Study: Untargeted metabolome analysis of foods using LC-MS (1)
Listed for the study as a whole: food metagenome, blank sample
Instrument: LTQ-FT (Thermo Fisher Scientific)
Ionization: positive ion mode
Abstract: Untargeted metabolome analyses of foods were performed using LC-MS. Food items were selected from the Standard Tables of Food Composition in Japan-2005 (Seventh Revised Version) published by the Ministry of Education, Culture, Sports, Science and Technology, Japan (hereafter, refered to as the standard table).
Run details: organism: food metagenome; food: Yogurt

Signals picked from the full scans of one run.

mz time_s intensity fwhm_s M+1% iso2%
476.306 2398 3.9e4 18 - -
724.032 2398 3.7e4 28 73 -
733.875 2403 3.1e5 18 89 -
844.090 2403 1.3e4 32 - -
668.256 2407 1.9e5 18 56 -
629.062 2407 2.5e4 28 - -
790.900 2412 3.2e5 14 62 -
791.152 2412 3.1e5 14 - -
948.451 2412 1.5e5 14 108 -
915.409 2421 1.2e5 18 - -
604.997 2421 1.1e5 22 - -
466.189 2421 8.9e4 18 - -
996.717 2421 7.4e4 18 - -
996.464 2421 7.3e4 27 81 -
451.208 2421 5.5e4 18 - -
877.220 2421 4.4e4 18 - -
900.439 2421 4.3e4 22 - -
1072.059 2421 3.8e4 18 - -
961.867 2421 2.0e4 26 - -
796.077 2421 1.6e4 69 - -
796.858 2425 2.4e5 13 82 -
868.716 2425 1.4e5 17 78 -
868.964 2425 1.2e5 17 - -
1047.129 2425 9.7e4 27 - -
972.165 2425 4.9e4 17 - -
648.976 2425 2.8e4 17 - -
959.673 2425 2.8e4 27 - -
967.424 2425 2.7e4 22 - -
839.751 2425 2.6e4 69 - -
796.061 2425 2.3e4 22 - -
647.970 2429 9.8e4 17 105 -
775.344 2429 4.3e4 17 - -
802.308 2429 2.5e4 27 - -
749.175 2429 2.4e4 13 - -
675.749 2429 1.9e4 54 - -
502.198 2429 1.8e4 59 - -
616.836 2434 1.3e5 18 - -
809.890 2434 7.1e4 18 - -
870.056 2434 2.3e4 18 - -
433.266 2438 2.4e5 18 - -
766.725 2438 3.9e4 22 71 -
1128.049 2438 2.8e4 36 158 -
795.055 2438 2.6e4 41 171 -
771.373 2443 1.6e5 19 39 -
394.234 2443 1.4e5 19 - -
279.170 2443 1.2e5 23 - -
791.968 2443 1.2e5 14 - -
832.464 2448 2.9e5 13 - -
799.777 2448 2.2e5 13 - -
776.740 2448 1.1e5 23 57 -
776.909 2448 9.5e4 18 - -
894.220 2448 9.4e4 13 - -
932.291 2448 4.7e4 14 - -
666.068 2448 4.7e4 18 - -
931.892 2448 2.8e4 27 - -
970.032 2452 2.8e5 18 - -
1007.480 2452 1.7e5 13 37 -
991.509 2452 1.2e5 18 - -
867.441 2452 3.5e4 42 - -
1129.569 2452 1.7e4 32 - -
479.850 2452 1.5e4 52 - -
958.214 2456 1.9e5 18 - -
227.081 2456 1.1e5 23 - -
678.344 2456 3.8e4 23 - -
874.469 2456 2.7e4 37 - -
481.130 2456 2.5e4 46 - -
392.285 2456 1.4e4 79 - -
979.876 2461 3.2e5 28 197 -
522.610 2461 2.4e5 19 124 -
938.222 2461 1.9e5 27 - -
821.919 2461 1.6e5 18 - -
789.341 2461 1.2e5 18 - -
845.958 2461 1.1e5 18 53 -
1015.352 2461 1.0e5 18 - -
1014.941 2461 9.0e4 18 - -
562.950 2461 6.9e4 47 - -
614.737 2461 5.9e4 52 - -
612.643 2461 5.0e4 27 - -
561.195 2461 4.2e4 37 - -
748.638 2461 4.1e4 43 - -
519.210 2461 4.0e4 52 - -
967.398 2461 3.6e4 50 - -
673.220 2461 3.6e4 83 - -
481.135 2461 3.2e4 88 - -
518.834 2461 3.2e4 37 - -
610.561 2461 3.2e4 69 - -
615.787 2461 2.9e4 59 - -
518.459 2461 2.7e4 33 - -
483.720 2461 2.6e4 23 - -
875.785 2461 1.8e4 37 211 -
682.137 2466 2.9e5 14 - -
908.512 2466 2.4e5 14 - -
767.428 2466 2.1e5 19 137 -
786.756 2466 1.7e5 19 - -
503.526 2466 1.6e5 14 - -
396.726 2466 1.4e5 19 - -
682.385 2466 1.3e5 14 - -
886.442 2466 9.7e4 19 - -
843.094 2466 6.4e4 32 - -
964.823 2466 5.7e4 71 - -
1249.630 2466 5.3e4 48 - -
747.087 2466 4.2e4 37 - -
563.831 2466 3.8e4 52 - -
460.351 2466 3.3e4 47 - -
634.289 2466 3.2e4 19 - -
847.062 2466 2.3e4 59 - -
549.789 2470 1.9e5 19 - -
1248.622 2470 3.7e4 34 - -
971.967 2470 1.3e4 44 - -
713.906 2475 1.7e5 15 47 -
714.155 2475 1.4e5 15 - -
1104.505 2475 1.2e5 15 - -
713.652 2475 8.1e4 19 - -
943.505 2475 6.4e4 15 - -
624.814 2475 5.7e4 24 81 -
741.395 2475 4.3e4 34 - -
880.904 2480 3.1e5 15 - -
625.065 2480 5.6e4 44 40 -
978.515 2480 5.3e4 24 - -
702.377 2480 4.2e4 20 - -
829.589 2480 2.8e4 54 - -
715.400 2485 1.7e5 20 - -
1064.037 2485 6.2e4 20 - -
814.732 2485 2.4e4 39 110 -
1046.582 2490 2.2e5 20 189 -
790.073 2490 1.0e5 35 152 -
1072.547 2490 7.9e4 25 - -
829.870 2490 3.2e4 39 - -
829.444 2490 2.9e4 29 - -
830.011 2490 2.9e4 35 - -
1009.009 2490 2.0e4 20 - -
847.069 2490 1.9e4 34 - -
613.685 2490 1.3e4 29 - -
866.870 2495 2.3e5 30 - -
867.070 2495 2.2e5 20 - -
878.464 2495 1.7e5 14 - -
817.459 2495 1.7e5 14 79 -
867.273 2495 1.4e5 40 - -
1090.284 2495 6.8e4 14 - -
1117.557 2495 3.6e4 35 - -
630.670 2495 1.7e4 45 - -
707.234 2500 3.0e5 25 - -
707.067 2500 2.4e5 25 93 -
900.464 2500 2.1e5 20 - -
848.479 2500 1.7e5 20 - -
848.279 2500 1.0e5 25 - -
706.900 2500 1.0e5 20 - -
459.261 2500 9.1e4 30 26 -
848.882 2500 8.2e4 20 - -
606.343 2500 7.3e4 25 - -
866.470 2500 6.3e4 29 - -
1083.347 2500 4.8e4 20 - -
884.962 2500 4.7e4 25 - -
1083.594 2500 4.6e4 20 - -
765.831 2500 4.0e4 20 - -
324.207 2500 3.3e4 59 - -
707.568 2504 1.4e5 25 - -
439.291 2504 9.1e4 35 34 -
857.771 2504 4.6e4 73 - -
967.811 2504 4.0e4 59 - -
766.029 2504 3.7e4 20 - -
876.466 2510 1.9e5 20 - -
786.404 2510 1.6e5 16 - -
794.400 2510 6.6e4 20 - -
843.101 2510 4.3e4 35 - -
765.626 2510 3.7e4 20 - -
864.455 2515 1.2e5 21 82 -
864.957 2515 7.8e4 31 - -
553.334 2515 3.3e4 46 - -
895.114 2520 8.2e4 40 91 -
886.777 2520 3.5e4 40 - -
736.865 2525 1.1e5 15 - -
613.812 2525 6.6e4 30 - -
560.319 2525 4.6e4 44 - -
798.435 2525 3.0e4 35 - -
766.719 2525 2.4e4 25 - -
827.447 2530 2.5e5 29 - -
827.736 2530 2.2e5 25 - -
827.587 2530 2.0e5 20 - -
827.305 2530 1.7e5 34 - -
827.164 2530 1.2e5 20 - -
1127.605 2530 3.6e4 29 - -
356.184 2535 1.8e5 20 - -
882.473 2535 1.4e5 20 - -
882.640 2535 1.2e5 15 - -
921.493 2535 1.0e5 24 - -
870.447 2535 9.4e4 48 143 -
828.025 2535 5.6e4 20 - -
675.750 2535 3.6e4 68 - -
560.794 2535 3.1e4 78 - -
703.377 2540 2.2e5 15 - -
703.176 2540 2.1e5 15 - -
703.575 2540 1.5e5 15 - -
627.340 2540 1.4e5 20 75 -
732.384 2540 1.2e5 15 - -
820.297 2540 6.8e4 29 - -
967.153 2540 6.4e4 49 - -
617.835 2540 4.4e4 20 - -
790.423 2540 3.9e4 39 - -
249.207 2540 1.6e4 55 - -
